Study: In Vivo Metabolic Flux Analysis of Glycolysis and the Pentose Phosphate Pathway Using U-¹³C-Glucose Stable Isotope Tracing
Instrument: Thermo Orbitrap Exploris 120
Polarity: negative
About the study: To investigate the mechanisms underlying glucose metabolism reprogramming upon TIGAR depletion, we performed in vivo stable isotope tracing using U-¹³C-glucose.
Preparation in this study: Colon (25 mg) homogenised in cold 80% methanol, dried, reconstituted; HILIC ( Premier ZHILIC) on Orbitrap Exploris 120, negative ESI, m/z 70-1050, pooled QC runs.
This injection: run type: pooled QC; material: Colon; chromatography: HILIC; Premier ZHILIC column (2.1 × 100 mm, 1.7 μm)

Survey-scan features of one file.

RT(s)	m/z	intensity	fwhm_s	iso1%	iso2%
184	251.0209	2.7e5	5	-	-
184	234.0078	1.9e5	7	-	-
185	120.0316	1.6e6	2	-	-
185	93.0206	7.8e5	2	-	-
185	161.0217	2.5e5	3	-	-
185	160.0376	2.5e5	2	-	-
185	135.0424	2.3e5	2	-	-
185	349.0581	2.0e5	3	-	-
185	96.0203	1.9e5	2	-	-
185	121.0156	1.8e5	2	-	-
185	423.0586	2.5e5	3	17	-
185	391.0323	1.9e5	3	-	-
186	514.6730	2.6e5	16	-	-
186	152.0023	2.3e5	3	-	-
187	256.0593	1.1e6	6	10	33
187	209.0237	4.3e5	2	-	-
187	99.0087	3.9e5	2	7	-
187	253.0595	1.7e5	6	-	-
187	145.0268	2.9e5	2	-	-
187	161.0217	2.5e5	2	-	-
187	501.6651	2.3e5	15	-	-
187	160.0371	2.1e5	2	-	-
187	84.9906	2.0e5	2	-	-
187	253.0500	1.8e5	2	-	-
187	328.0452	1.5e6	3	11	-
187	162.0560	8.5e5	2	13	-
187	314.0187	6.5e5	3	11	-
187	211.0281	3.1e5	3	-	-
188	174.0169	5.3e5	3	-	-
188	288.9657	2.4e5	3	-	-
188	130.0510	4.3e5	3	-	-
188	112.0516	4.0e5	8	8	-
189	126.9050	1.9e5	26	-	-
189	93.0206	7.9e5	2	-	-
189	165.8373	6.1e5	4	-	-
189	85.0043	4.6e5	24	-	-
189	145.0268	3.0e5	2	-	-
189	377.9852	2.8e5	5	-	-
189	218.9583	2.6e5	15	-	-
189	161.0217	2.5e5	2	-	-
189	160.0376	2.5e5	2	-	-
189	190.9859	2.4e5	30	-	-
189	135.0424	2.3e5	2	-	-
189	118.0159	1.8e5	2	-	-
189	187.8847	1.8e5	5	-	-
190	163.8403	6.7e5	4	-	-
190	202.0259	4.7e5	15	-	-
190	117.9287	4.3e5	22	-	-
190	114.9341	2.0e5	22	-	-
190	141.0169	1.1e6	31	-	-
190	172.8302	6.3e5	5	-	-
190	211.9291	3.4e5	7	-	-
190	116.9725	2.6e5	4	-	-
190	167.8344	2.2e5	4	-	-
190	353.9302	1.7e5	5	-	-
191	191.9838	6.1e5	32	-	-
191	87.0087	4.5e5	2	-	-
191	393.9627	1.9e5	4	22	-
191	343.0723	6.5e5	3	24	-
191	99.0087	3.7e5	2	-	-
192	158.9391	7.9e5	28	-	-
192	203.0231	6.1e5	16	-	-
192	314.0186	4.6e5	3	-	-
192	120.0316	1.7e6	2	-	-
192	93.0206	9.0e5	2	-	-
192	87.0087	9.0e5	3	6	-
192	112.0516	4.2e5	6	-	-
192	115.0037	3.5e5	3	-	-
192	145.0268	3.4e5	2	-	-
192	161.0217	3.2e5	2	-	-
192	160.0377	3.2e5	2	-	-
192	80.0016	2.8e5	3	-	-
192	290.0180	2.7e5	5	-	-
192	249.0052	2.7e5	4	-	-
192	84.9906	2.5e5	2	-	-
192	135.0424	2.4e5	2	-	-
192	133.0268	2.1e5	3	-	-
192	96.0203	1.9e5	2	-	-
192	118.0159	1.9e5	3	-	-
192	119.0237	1.8e5	2	-	-
193	256.0677	1.2e6	4	16	13
193	291.0158	9.6e5	5	8	-
193	206.9502	5.8e5	4	-	-
193	266.9714	5.5e5	5	-	-
193	249.9198	4.9e5	4	11	65
193	321.0158	4.7e5	3	-	-
193	247.9229	4.7e5	4	-	-
193	246.9210	3.8e5	4	-	-
193	311.1099	3.6e5	3	27	-
193	196.0590	2.9e5	3	-	-
193	287.9943	2.7e5	7	16	-
193	137.9867	2.0e5	4	-	-
193	349.0322	2.0e5	2	-	-
193	203.0869	7.0e5	4	-	-
193	99.0087	6.0e5	2	-	-
193	253.0499	5.7e5	3	9	-
193	345.0601	5.3e5	3	-	-
193	272.0453	4.3e5	4	12	8
193	285.0391	4.3e5	3	-	-
193	401.1002	4.2e5	2	-	-
193	201.0709	3.0e5	4	-	-
193	229.9968	3.0e5	5	-	-
193	208.9472	1.9e5	4	-	-
193	402.1172	1.8e5	8	26	-
193	428.0613	1.7e5	4	19	-
194	174.0169	6.9e5	3	8	-
194	269.9459	1.8e5	4	-	-
194	230.9946	3.9e5	5	-	-
194	288.9657	1.7e5	4	-	-
195	116.0717	5.7e5	9	-	-
195	217.0829	2.8e5	4	-	-
196	412.0685	2.0e5	2	26	-
196	112.0516	3.8e5	2	-	-
196	202.0485	2.2e5	5	-	-
196	444.0815	1.8e5	4	-	-
197	163.0401	4.7e5	3	13	-
197	357.0262	4.0e5	4	14	-
197	262.0696	3.2e5	4	-	-
197	218.0225	2.5e5	4	-	-
197	308.9375	6.7e5	4	10	67
197	116.0353	5.7e5	2	-	-
197	154.9474	2.8e5	26	-	-
198	322.0783	3.8e5	4	25	-
198	239.0771	3.0e5	8	13	-
198	74.0247	9.6e5	3	-	-
198	145.0268	2.9e5	2	-	-
198	160.0376	2.5e5	2	-	-
198	161.0216	2.2e5	2	-	-
198	172.9579	1.9e5	27	-	-
198	133.0267	1.8e5	3	-	-
198	194.9058	1.0e6	6	-	-
199	254.0340	5.9e5	4	8	-
199	359.0147	1.9e5	7	19	-
200	181.0710	9.1e5	6	9	-
200	116.9725	2.7e5	3	-	-
201	211.9292	5.4e5	5	-	-
201	103.0400	4.6e5	4	-	-
201	187.8847	4.8e5	2	-	-
201	144.8663	4.4e5	2	-	-
201	190.8592	3.8e5	2	-	-
201	189.8818	3.2e5	2	-	-
201	176.9810	2.4e5	3	-	-
201	146.8633	2.3e5	2	-	-
201	192.8563	1.9e5	2	-	-
201	143.8949	1.8e5	2	-	-
202	255.8222	6.9e5	4	-	-
202	257.8191	6.3e5	4	-	-
202	118.0158	2.7e5	1	-	-
202	119.0237	2.4e5	5	-	-
202	199.8049	1.4e6	8	-	-
202	93.0206	1.3e6	2	-	-
202	294.7083	8.2e5	2	-	-
202	153.8685	7.6e5	3	-	-
202	292.7118	6.1e5	2	-	-
202	145.0269	5.0e5	4	-	-
202	296.7052	5.0e5	2	-	-
202	155.8656	4.9e5	4	-	-
202	293.7100	3.8e5	2	-	-
202	295.7068	3.0e5	2	-	-
202	290.7154	2.8e5	2	-	-
202	298.7018	2.2e5	2	-	-
203	128.8921	1.7e6	1	-	-
203	174.8288	1.2e6	5	-	-
203	360.0714	8.9e5	4	21	-
203	176.8259	4.9e5	5	-	-
203	146.0346	3.3e5	4	-	-
203	121.0156	3.2e5	4	-	-
203	182.9301	3.1e5	2	-	-
203	231.8028	3.0e5	6	-	-
203	230.8013	2.9e5	5	-	-
203	92.0128	2.3e5	4	-	-
203	233.7999	2.1e5	6	-	-
203	191.8581	1.9e5	3	-	-
203	152.9365	4.4e5	12	-	-
203	258.7625	2.6e5	2	-	-
203	189.8613	2.3e5	3	-	-
204	92.9279	1.7e6	2	-	-
204	178.8590	1.0e6	11	-	-
204	177.8600	8.9e5	11	-	-
204	219.8454	6.7e5	4	-	-
204	154.9337	3.8e5	7	-	-
204	418.0173	2.5e5	2	-	-
204	201.0710	1.6e6	3	-	-
204	170.8292	1.5e6	7	19	-
204	155.9112	1.5e6	4	16	70
204	99.0087	1.0e6	12	-	-
204	182.8615	7.4e5	4	-	-
204	181.0717	5.8e5	3	-	-
204	160.0377	4.4e5	4	-	-
204	221.8425	4.0e5	5	-	-
204	159.9054	3.2e5	4	-	-
204	117.0207	2.8e5	5	-	-
204	109.0156	2.2e5	4	-	-
204	193.8152	2.0e5	6	-	-
204	217.0483	1.6e6	6	-	-
204	146.8667	1.2e6	6	-	-
204	194.9058	1.1e6	4	-	-
204	254.0340	5.6e5	2	-	-
204	110.8990	4.9e5	3	-	-
204	112.9879	3.9e5	3	-	-
204	245.0433	3.4e5	5	-	-
204	209.0666	2.8e5	5	-	-
204	210.9314	2.5e5	8	-	-
204	184.8585	2.3e5	10	-	-
204	232.8006	1.9e5	6	-	-
204	606.7548	1.9e5	4	-	-
204	462.1918	1.8e5	4	-	-
205	128.0352	1.5e6	1	-	-
205	174.8608	8.8e5	11	-	-
205	219.0455	6.8e5	6	-	-
205	96.0203	4.7e5	10	-	-
205	135.0424	4.2e5	10	-	-
205	80.0016	4.0e5	4	-	-
205	84.9906	4.0e5	5	-	-
205	234.8022	3.3e5	4	-	-
205	285.0455	2.9e5	4	-	-
205	104.0128	2.1e5	4	-	-
205	179.8605	5.0e5	11	-	-
206	144.8697	1.1e6	10	-	-
206	111.0087	5.6e5	11	-	-
206	108.9019	5.1e5	5	-	-
206	164.8481	5.1e5	5	-	-
206	96.9221	3.2e5	5	-	-
206	283.0297	2.9e5	3	-	-
206	115.0037	1.9e5	12	-	-
206	191.0196	1.4e6	10	-	-
206	258.9211	7.3e5	4	-	-
206	71.0138	4.6e5	10	-	-
206	208.9858	4.5e5	6	-	-
206	350.1091	4.4e5	6	-	-
206	221.9580	3.9e5	3	-	-
206	85.0294	3.5e5	12	-	-
206	312.9083	3.3e5	5	-	-
206	197.9578	2.8e5	7	-	-
206	257.9248	2.2e5	3	-	-
206	221.0527	2.1e5	4	-	-
206	319.0063	2.1e5	2	-	-
206	258.8368	1.8e5	4	-	-
207	142.9985	1.0e6	11	-	-
207	167.0208	8.1e5	3	-	-
207	306.0765	5.0e5	10	-	-
207	119.0350	3.3e5	10	-	-
207	147.0298	2.2e5	4	-	-
207	206.0669	2.0e5	7	-	-
207	158.9392	8.2e5	8	-	-
207	87.0087	3.9e5	10	-	-
207	110.9758	2.3e5	4	-	-
207	83.0137	2.0e5	6	-	-
208	300.0395	3.3e5	10	-	-
208	199.0722	2.9e5	3	-	-
208	160.8421	1.3e6	10	-	-
208	96.9696	4.4e5	8	-	-
208	837.3417	2.3e5	4	-	-
208	72.9431	1.9e5	5	-	-
208	84.9906	4.5e5	7	-	-
208	78.9590	3.8e5	7	-	-
208	183.0664	2.1e5	5	-	-
208	872.6746	1.8e5	2	-	-
209	322.1143	1.6e6	3	13	-
209	99.9258	6.8e5	5	-	-
209	394.9901	6.3e5	4	22	58
209	119.0237	3.2e5	3	-	-
209	178.0720	2.9e5	8	-	-
209	250.9760	2.0e5	3	-	-
209	154.9473	2.0e5	7	-	-
209	160.0617	1.9e5	3	-	-
209	695.3321	1.8e5	4	-	-
209	93.0206	1.6e6	3	-	-
209	142.9730	3.1e5	7	-	-
209	694.0005	2.2e5	4	-	-
209	160.0377	5.3e5	3	-	-
209	118.0159	3.7e5	1	-	-
209	144.0316	2.9e5	3	-	-
209	218.1033	2.4e5	8	-	-
209	944.0142	2.1e5	4	-	-
209	104.0128	2.0e5	3	-	-
209	114.9493	1.8e5	6	-	-
209	240.0805	1.7e5	8	-	-
210	149.0455	8.4e5	8	-	-
210	135.0312	3.5e5	4	-	-
210	87.9726	2.3e5	3	-	-
210	404.1326	2.2e5	3	-	-
210	112.0152	1.9e5	3	-	-
210	195.9760	1.9e5	5	-	-
210	129.0193	1.0e6	9	-	-
210	198.9542	8.6e5	7	-	-
210	110.9260	3.2e5	7	-	-
210	836.0081	3.1e5	5	-	-
210	140.9758	3.0e5	7	-	-
210	117.0199	2.3e5	8	-	-
210	244.0956	2.2e5	8	-	-
211	129.8929	1.3e6	5	-	-
211	82.9541	5.8e5	5	-	-
211	232.9246	4.0e5	9	-	-
211	112.9880	3.9e5	4	-	-
211	75.0088	3.8e5	4	-	-
211	203.0739	3.1e5	4	-	-
211	133.0142	2.6e5	6	-	-
211	112.9231	2.6e5	6	-	-
211	359.1248	2.0e5	4	-	-
211	100.9461	1.8e5	14	-	-
211	239.0772	1.7e6	8	-	-
211	276.9316	8.1e5	8	-	-
211	134.8838	7.3e5	9	-	-
211	163.8311	5.2e5	5	-	-
211	101.0244	4.5e5	9	-	-
211	312.9083	4.2e5	2	-	-
211	70.9461	3.4e5	7	-	-
211	154.9160	3.3e5	2	-	-
211	166.9837	2.8e5	9	-	-
211	127.8737	2.4e5	5	-	-
211	131.0350	1.8e5	6	-	-
211	237.0913	1.8e5	8	-	-
212	94.9250	1.8e6	4	-	-
212	302.0551	1.6e6	3	-	-
212	194.9059	1.2e6	3	-	-
212	176.8590	7.8e5	11	-	-
212	361.0906	6.3e5	3	-	-
212	182.8565	5.2e5	11	-	-
212	148.8637	4.7e5	4	-	-
212	164.8481	4.6e5	4	-	-
212	201.8020	3.9e5	4	-	-
212	521.9832	3.6e5	11	-	-
212	363.0874	2.5e5	3	-	-
212	128.8715	2.1e5	11	-	-
212	165.8497	2.0e5	2	-	-
212	198.8088	1.8e5	3	-	-
212	180.8597	1.6e6	11	-	-
212	155.9112	1.6e6	3	14	75
212	132.9002	1.1e6	5	-	-
212	159.9055	3.5e5	2	-	-
212	284.2676	2.6e5	11	-	-
212	181.8571	2.4e5	3	-	-
212	164.8512	1.8e5	3	-	-
212	210.9828	1.8e5	9	-	-
213	137.8918	9.1e5	12	-	-
213	219.8454	5.0e5	4	-	-
213	138.8901	2.3e5	4	-	-
213	234.8027	2.0e5	4	-	-
213	146.0458	1.7e6	3	-	-
213	168.8361	1.6e6	6	-	-
213	228.9934	1.1e6	5	-	-
213	74.0247	6.9e5	4	-	-
213	116.0353	6.4e5	4	-	-
213	153.8685	6.0e5	4	-	-
213	292.7119	5.8e5	2	-	-
213	98.9490	5.8e5	10	-	-
213	236.7991	4.1e5	1	-	-
213	230.8011	4.0e5	3	-	-
213	98.0247	2.7e5	6	-	-
213	189.8613	2.2e5	2	-	-
213	93.0206	1.4e6	1	-	-
213	294.7084	8.0e5	2	-	-
213	155.8656	4.8e5	2	-	-
213	296.7051	4.5e5	2	-	-
213	293.7103	3.0e5	2	-	-
213	295.7068	2.7e5	1	-	-
213	282.2520	2.3e5	13	-	-
214	255.8222	4.4e5	4	-	-
214	161.0218	4.0e5	2	-	-
214	257.8192	3.6e5	4	-	-
214	96.0203	2.9e5	2	-	-
214	133.0268	2.8e5	2	-	-
214	177.9031	1.8e5	4	-	-
214	261.8922	1.8e5	1	-	-
214	145.0268	4.1e5	2	-	-
214	160.0377	4.1e5	2	-	-
214	221.8425	3.1e5	3	-	-
215	93.0206	1.1e6	1	-	-
215	102.0560	6.9e5	3	-	-
215	144.8663	4.0e5	4	-	-
215	146.8634	3.0e5	4	-	-
215	176.9810	2.7e5	8	-	-
215	230.9269	4.0e5	4	-	-
215	190.8592	3.7e5	3	-	-
215	232.9239	3.2e5	3	-	-
215	402.1171	3.2e5	4	16	30
215	192.8562	2.3e5	3	-	-
216	187.8847	5.1e5	5	-	-
216	217.0030	1.1e6	10	-	-
216	211.9292	5.4e5	8	-	-
216	189.8818	3.3e5	4	-	-
216	213.9262	1.9e5	10	-	-
217	143.8950	1.8e5	5	-	-
217	116.9285	1.6e6	6	-	-
217	194.9058	4.5e5	4	-	-
217	116.9725	3.7e5	2	-	-
217	117.9287	2.0e5	6	-	-
218	102.0560	2.9e5	5	-	-
218	190.9860	1.9e5	9	-	-
218	265.1479	2.2e5	6	-	-
219	142.9986	9.6e5	3	-	-
219	239.0772	6.2e5	5	10	-
219	191.9838	4.8e5	9	-	-
219	300.0395	3.0e5	4	11	-
219	236.9774	2.1e5	10	-	-
219	215.0328	1.1e6	3	9	32
219	110.9853	5.8e5	2	-	-
219	441.2030	4.1e5	7	26	-
219	85.0043	3.9e5	9	-	-
